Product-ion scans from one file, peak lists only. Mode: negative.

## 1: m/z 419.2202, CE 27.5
[59.012,841]
[87.007,406]
[88.051,319]
[94.924,747]
[96.959,609]
[169.932,262]
[171.104,364]
[274.027,317]
[365.207,319]
[383.221,386]
[401.233,999]
[408.815,326]

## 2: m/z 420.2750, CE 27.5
[88.987,38]
[121.028,999]
[122.032,40]
[420.275,558]

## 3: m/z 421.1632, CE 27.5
[59.012,227]
[71.012,95]
[89.023,84]
[98.025,54]
[101.023,155]
[155.106,72]
[223.239,51]
[266.840,49]
[322.254,64]
[331.655,50]
[421.163,999]

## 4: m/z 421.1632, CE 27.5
[58.418,110]
[59.012,409]
[64.148,118]
[69.605,422]
[69.609,420]
[74.225,104]
[75.799,108]
[127.638,125]
[181.633,107]
[198.566,113]
[421.161,999]

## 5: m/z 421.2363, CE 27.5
[59.012,232]
[88.987,565]
[89.023,121]
[96.959,117]
[121.028,252]
[137.096,125]
[139.112,374]
[147.080,212]
[165.091,219]
[201.113,103]
[233.155,91]
[277.217,394]
[305.213,121]
[331.190,648]
[349.202,999]
[350.204,98]
[361.133,147]
[403.248,149]

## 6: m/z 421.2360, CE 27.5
[59.012,317]
[60.992,120]
[61.987,102]
[69.033,150]
[71.012,121]
[88.987,999]
[89.023,211]
[93.033,91]
[96.959,184]
[111.080,151]
[121.028,911]
[122.031,422]
[191.055,114]
[219.099,373]
[323.077,93]
[331.186,101]
[372.041,95]
[385.128,90]

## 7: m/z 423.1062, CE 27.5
[59.012,806]
[84.092,995]
[165.040,999]
[191.056,942]
[231.733,897]
[331.942,836]

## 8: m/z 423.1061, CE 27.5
[69.498,999]
[69.502,742]
[80.735,208]
[119.700,249]
[126.311,191]
[147.211,219]
[174.870,246]
[187.006,239]

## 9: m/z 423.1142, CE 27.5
[59.013,579]
[69.033,245]
[71.012,457]
[83.049,121]
[85.028,146]
[89.023,346]
[97.065,470]
[101.023,266]
[107.049,265]
[113.023,143]
[119.034,142]
[125.060,999]
[129.018,94]
[135.044,193]
[179.034,122]
[197.046,142]
[243.051,95]
[423.114,464]

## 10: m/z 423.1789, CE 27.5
[59.013,703]
[71.013,542]
[73.028,271]
[85.028,298]
[89.023,254]
[93.033,323]
[101.023,291]
[115.003,348]
[120.995,382]
[121.028,360]
[125.096,412]
[133.013,618]
[187.075,349]
[187.097,366]
[191.055,879]
[231.103,338]
[275.092,830]
[423.176,999]

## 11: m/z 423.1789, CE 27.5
[59.013,703]
[71.013,542]
[73.028,271]
[85.028,298]
[89.023,254]
[93.033,323]
[101.023,291]
[115.003,348]
[120.995,382]
[121.028,360]
[125.096,412]
[133.013,618]
[187.075,349]
[187.097,366]
[191.055,879]
[231.103,338]
[275.092,830]
[423.176,999]

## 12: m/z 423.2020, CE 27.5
[59.013,43]
[71.012,336]
[72.992,93]
[107.086,66]
[115.003,110]
[125.096,59]
[137.096,30]
[171.102,28]
[199.097,95]
[200.105,28]
[245.191,73]
[263.201,25]
[289.181,104]
[307.191,999]
[308.195,71]
[354.080,32]
[363.126,26]
[405.192,41]

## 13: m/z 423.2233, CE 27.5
[55.018,70]
[59.012,379]
[71.013,596]
[73.028,299]
[83.013,146]
[85.028,323]
[87.007,43]
[89.023,107]
[95.012,47]
[99.008,132]
[101.023,623]
[113.023,215]
[134.036,64]
[161.045,249]
[275.092,68]
[291.181,999]
[292.184,64]
[423.223,777]

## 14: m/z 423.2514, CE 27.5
[78.958,134]
[110.984,92]
[167.011,122]
[185.022,22]
[255.233,999]
[256.236,83]
[423.251,176]

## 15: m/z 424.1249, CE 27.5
[59.012,161]
[71.013,175]
[73.028,53]
[85.028,75]
[89.023,87]
[101.023,252]
[113.023,77]
[130.065,117]
[145.028,50]
[156.081,177]
[172.076,245]
[191.055,104]
[200.071,266]
[262.108,71]
[292.119,65]
[364.103,156]
[379.160,69]
[424.125,999]

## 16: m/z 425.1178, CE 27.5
[59.012,999]
[71.013,971]
[73.028,145]
[83.012,83]
[84.989,854]
[85.028,273]
[89.023,955]
[101.023,580]
[113.023,440]
[119.034,408]
[131.034,171]
[134.037,113]
[143.034,90]
[161.045,316]
[176.032,754]
[179.055,222]
[222.098,88]
[248.077,771]

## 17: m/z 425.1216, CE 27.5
[59.012,999]
[70.917,764]
[70.921,816]
[71.012,746]
[85.028,509]
[101.023,659]
[191.055,736]
[301.193,445]
[328.099,406]
[377.413,430]

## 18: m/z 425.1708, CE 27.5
[59.012,130]
[80.916,77]
[95.013,66]
[99.925,102]
[109.029,68]
[115.919,65]
[123.044,109]
[123.080,85]
[199.133,133]
[221.115,475]
[259.094,155]
[260.103,578]
[289.181,445]
[307.191,696]
[308.195,64]
[329.173,999]
[330.176,94]
[365.149,612]

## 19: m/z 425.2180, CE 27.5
[59.012,32]
[71.012,469]
[72.992,104]
[115.002,132]
[151.112,42]
[171.102,32]
[193.084,29]
[193.122,27]
[225.149,31]
[247.207,56]
[264.098,31]
[291.196,979]
[292.199,97]
[309.207,999]
[310.211,107]
[343.249,141]
[365.221,27]
[425.217,29]

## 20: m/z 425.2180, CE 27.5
[59.012,28]
[69.948,21]
[71.012,324]
[72.992,68]
[115.003,160]
[133.013,90]
[139.112,25]
[213.112,29]
[291.196,123]
[309.207,999]
[310.211,82]

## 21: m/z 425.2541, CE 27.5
[59.012,999]
[71.012,55]
[115.003,25]
[291.195,57]
[309.207,179]

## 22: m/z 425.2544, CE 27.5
[59.012,999]
[71.013,32]
[291.196,57]
[309.207,121]

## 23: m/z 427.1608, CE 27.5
[59.012,999]
[121.028,404]

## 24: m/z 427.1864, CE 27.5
[59.013,119]
[61.987,36]
[96.959,107]
[99.925,55]
[116.971,55]
[152.995,80]
[171.102,51]
[247.206,44]
[259.094,87]
[291.196,478]
[303.193,65]
[309.207,578]
[313.179,51]
[331.189,999]
[332.193,86]
[367.165,580]
[368.166,35]
[391.199,37]

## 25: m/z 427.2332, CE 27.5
[59.012,206]
[61.987,128]
[69.956,57]
[71.012,263]
[72.992,72]
[96.959,67]
[115.002,46]
[119.946,33]
[139.112,30]
[167.107,56]
[260.103,21]
[293.212,72]
[307.192,27]
[311.222,999]
[312.225,64]
[329.173,32]
[367.145,32]
[409.222,23]

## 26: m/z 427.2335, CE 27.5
[71.012,398]
[72.992,168]
[115.003,59]
[293.212,485]
[294.216,38]
[309.207,22]
[311.222,999]
[312.225,69]
[409.221,43]
[427.233,37]

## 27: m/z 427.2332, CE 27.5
[59.012,31]
[71.013,193]
[72.992,31]
[94.924,23]
[96.959,27]
[115.002,22]
[195.138,21]
[249.222,22]
[293.212,502]
[294.215,53]
[311.223,999]
[312.225,70]

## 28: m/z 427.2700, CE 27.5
[59.012,862]
[61.987,27]
[71.012,135]
[78.958,72]
[96.959,88]
[115.003,42]
[125.096,28]
[133.029,40]
[135.044,39]
[152.995,139]
[155.034,23]
[167.107,23]
[179.034,35]
[293.212,152]
[311.223,999]
[312.225,96]
[367.097,25]
[367.167,30]

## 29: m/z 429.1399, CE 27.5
[59.013,163]
[71.013,77]
[85.028,34]
[89.023,49]
[101.023,70]
[113.023,50]
[134.036,999]
[135.029,22]
[135.039,28]
[137.023,88]
[149.060,534]
[150.063,23]
[178.026,434]
[193.050,650]
[267.087,25]
[429.137,965]

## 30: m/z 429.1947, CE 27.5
[59.012,36]
[99.925,50]
[100.932,27]
[115.920,999]
[116.920,43]
[116.927,65]
[172.954,51]
[429.195,34]

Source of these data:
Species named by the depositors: Hydrangea macrophylla
Acquired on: Q Exactive
Project: Reference metabolome of Hydrangea macrophylla, several tissues, redundant spectra removed
